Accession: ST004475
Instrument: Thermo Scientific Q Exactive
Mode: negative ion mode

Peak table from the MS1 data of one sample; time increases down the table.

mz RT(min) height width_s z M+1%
439.283 1.40 5.7e4 4 - -
171.831 1.41 1.8e5 15 - -
173.829 1.41 1.5e5 11 - -
175.840 1.41 1.5e5 5 - -
150.887 1.41 1.1e5 21 - -
239.013 1.41 7.5e4 9 - -
170.848 1.41 7.1e4 5 - -
158.863 1.41 5.3e4 7 - -
208.845 1.41 4.8e4 15 - -
166.833 1.42 1.7e5 17 - -
195.724 1.42 1.6e5 3 - -
866.591 1.42 1.3e5 19 1 60
182.930 1.42 1.1e5 5 - -
654.302 1.42 1.0e5 14 - -
219.855 1.42 9.9e4 12 - -
205.072 1.42 9.0e4 16 - -
469.220 1.42 8.7e4 7 - -
188.035 1.42 8.1e4 22 - -
214.988 1.42 7.1e4 15 - -
210.931 1.42 6.3e4 16 - -
243.992 1.42 6.2e4 12 - -
162.906 1.42 6.2e4 13 - -
157.864 1.42 6.0e4 8 - -
314.975 1.43 3.2e5 13 - -
192.049 1.43 1.5e5 5 - -
330.919 1.43 1.4e5 17 - -
427.169 1.43 1.2e5 7 - -
173.995 1.43 9.0e4 10 - -
139.023 1.43 7.9e4 17 - -
449.173 1.43 7.8e4 6 - -
365.117 1.43 7.7e4 10 - -
497.251 1.43 6.0e4 5 - -
339.145 1.43 5.6e4 5 - -
182.861 1.43 5.4e4 6 - -
215.056 1.43 4.2e4 4 - -
126.905 1.44 3.0e5 10 - -
197.898 1.44 2.2e5 5 - -
195.900 1.44 1.9e5 5 - -
138.890 1.44 1.6e5 7 - -
333.091 1.44 1.4e5 6 - -
152.884 1.44 1.2e5 21 - -
130.957 1.44 1.2e5 13 - -
180.860 1.44 1.1e5 10 - -
199.896 1.44 1.0e5 10 - -
178.859 1.44 9.0e4 4 - -
208.935 1.44 7.4e4 17 - -
514.284 1.44 6.6e4 9 - -
347.153 1.44 5.3e4 2 - -
332.916 1.44 5.2e4 16 - -
168.832 1.45 2.7e5 16 - -
194.956 1.45 1.4e5 18 - -
227.023 1.45 1.3e5 13 - -
194.906 1.45 1.0e5 24 - -
96.960 1.45 7.5e4 16 - -
177.860 1.45 7.5e4 7 - -
226.996 1.45 6.6e4 9 - -
319.176 1.45 6.6e4 6 - -
319.140 1.45 5.9e4 11 - -
267.008 1.45 4.5e4 3 - -
158.847 1.46 3.4e5 20 - -
161.045 1.46 1.2e5 21 - -
173.004 1.46 7.2e4 10 - -
170.829 1.46 5.5e4 13 - -
139.076 1.46 4.8e4 3 - -
102.056 1.46 3.9e4 17 - -
162.773 1.47 5.6e4 12 - -
261.134 1.47 5.1e4 9 - -
165.837 1.48 1.6e5 19 - -
168.914 1.48 1.3e5 18 - -
176.981 1.48 1.1e5 18 - -
170.911 1.48 8.1e4 18 - -
178.978 1.48 5.1e4 11 - -
139.051 1.48 4.3e4 5 - -
132.886 1.48 3.9e4 3 - -
155.035 1.48 3.8e4 13 - -
144.030 1.48 3.5e4 17 - -
130.996 1.49 2.7e5 18 - -
251.945 1.49 6.8e4 16 - -
141.030 1.49 5.1e4 12 - -
844.563 1.49 5.0e4 14 - -
199.061 1.49 4.9e4 10 - -
155.046 1.49 4.2e4 15 - -
162.982 1.49 3.9e4 6 - -
197.720 1.49 1.1e5 5 - -
134.845 1.49 9.5e4 6 - -
195.724 1.49 9.4e4 4 - -
738.508 1.49 6.0e4 11 - -
258.921 1.49 5.1e4 17 - -
766.539 1.49 4.7e4 13 - -
144.075 1.49 3.9e4 22 - -
141.092 1.49 3.7e4 6 - -
223.849 1.49 3.3e4 3 - -
252.941 1.50 2.1e5 22 - -
842.582 1.50 7.2e4 14 - -
844.606 1.50 4.7e4 9 - -
816.531 1.51 1.7e5 15 1 41
248.973 1.51 7.9e4 21 - -
792.531 1.51 7.3e4 14 1 38
132.993 1.51 4.7e4 6 - -
154.881 1.51 3.9e4 14 - -
139.015 1.51 3.4e4 14 - -
250.145 1.51 3.3e4 26 - -
327.233 1.52 3.3e4 8 - -
134.945 1.53 8.2e4 13 - -
250.019 1.53 6.2e4 15 - -
128.933 1.53 4.2e4 9 - -
217.072 1.53 3.8e4 8 - -
193.108 1.53 3.4e4 26 - -
129.871 1.53 3.4e4 13 - -
142.998 1.54 7.3e4 21 - -
169.017 1.54 6.9e4 25 - -
885.549 1.54 5.8e4 11 - -
191.056 1.54 3.0e4 4 - -
140.963 1.55 3.3e5 12 - -
179.035 1.55 4.0e4 9 - -
152.047 1.55 3.2e4 22 - -
87.020 1.55 3.0e4 22 - -
100.934 1.56 5.1e4 8 - -
102.020 1.56 3.5e4 19 - -
126.936 1.57 6.1e4 9 - -
246.008 1.57 5.3e4 12 - -
88.040 1.57 4.5e4 24 - -
132.993 1.57 4.1e4 8 - -
886.552 1.57 3.7e4 5 - -
144.870 1.58 1.7e5 18 - -
275.045 1.58 3.8e4 8 - -
84.951 1.58 3.7e4 12 - -
99.009 1.60 8.9e4 21 - -
110.899 1.60 4.2e4 27 - -
132.946 1.61 5.3e4 18 - -
141.070 1.62 2.0e5 8 - -
146.867 1.62 1.6e5 19 - -
254.938 1.62 7.8e4 22 - -
148.864 1.62 5.4e4 17 - -
199.954 1.62 4.7e4 19 - -
231.077 1.63 6.5e4 18 - -
242.961 1.63 3.8e4 22 - -
212.970 1.63 3.5e4 16 - -
197.958 1.64 1.2e5 22 - -
216.981 1.64 5.1e4 22 - -
332.059 1.64 4.6e4 11 - -
132.886 1.65 4.2e4 11 - -
144.012 1.65 3.2e4 12 - -
130.889 1.66 1.3e5 13 - -
128.892 1.67 1.3e5 18 - -
159.905 1.67 4.7e4 12 - -
100.023 1.67 3.6e4 9 - -
197.898 1.69 4.6e4 7 - -
195.900 1.69 4.1e4 6 - -
155.911 1.70 2.7e5 12 1 13
140.964 1.70 1.4e5 7 - -
129.006 1.70 7.3e4 29 - -
165.041 1.78 1.0e5 3 - -
120.987 1.78 3.7e4 3 - -
219.845 1.80 6.0e4 21 - -
278.938 1.80 3.5e4 20 - -
182.930 1.81 2.8e5 15 1 11
259.816 1.82 1.3e5 17 - -
105.961 1.82 4.6e4 44 - -
221.842 1.82 3.9e4 19 - -
177.845 1.82 3.6e4 24 - -
165.041 1.83 9.7e4 3 - -
85.974 1.83 3.9e4 25 - -
179.842 1.83 3.3e4 21 - -
93.021 1.84 3.6e4 16 - -
459.327 1.85 1.9e5 11 - -
106.041 1.85 1.0e5 15 - -
519.347 1.85 6.4e4 11 1 42
403.264 1.85 4.3e4 11 - -
299.829 1.85 3.2e4 11 - -
204.942 1.86 5.2e4 13 - -
199.964 1.86 4.1e4 10 - -
289.087 1.86 3.8e4 10 - -
163.988 1.86 3.8e4 11 - -
116.004 1.87 5.0e4 11 - -
208.991 1.87 3.6e4 12 - -
118.918 1.88 2.6e5 8 - -
215.051 1.88 1.6e5 9 1 14
142.973 1.88 1.4e5 9 - -
195.976 1.88 1.0e5 10 - -
165.041 1.88 9.9e4 4 - -
82.030 1.88 8.9e4 39 - -
181.135 1.88 7.3e4 13 - -
460.330 1.88 6.5e4 10 - -
87.973 1.88 5.1e4 12 - -
206.942 1.88 4.9e4 14 - -
298.156 1.88 4.8e4 10 - -
97.965 1.88 4.6e4 8 - -
137.061 1.88 4.5e4 11 - -
121.072 1.88 4.2e4 34 - -
219.027 1.88 3.8e4 9 - -
105.046 1.88 3.7e4 13 - -
202.958 1.88 3.0e4 12 - -
140.976 1.89 1.4e5 10 - -
200.961 1.89 8.8e4 12 - -
193.979 1.89 6.9e4 11 - -
197.973 1.89 4.9e4 8 - -
218.031 1.89 4.7e4 10 - -
346.260 1.89 4.0e4 8 - -
201.983 1.89 3.8e4 8 - -
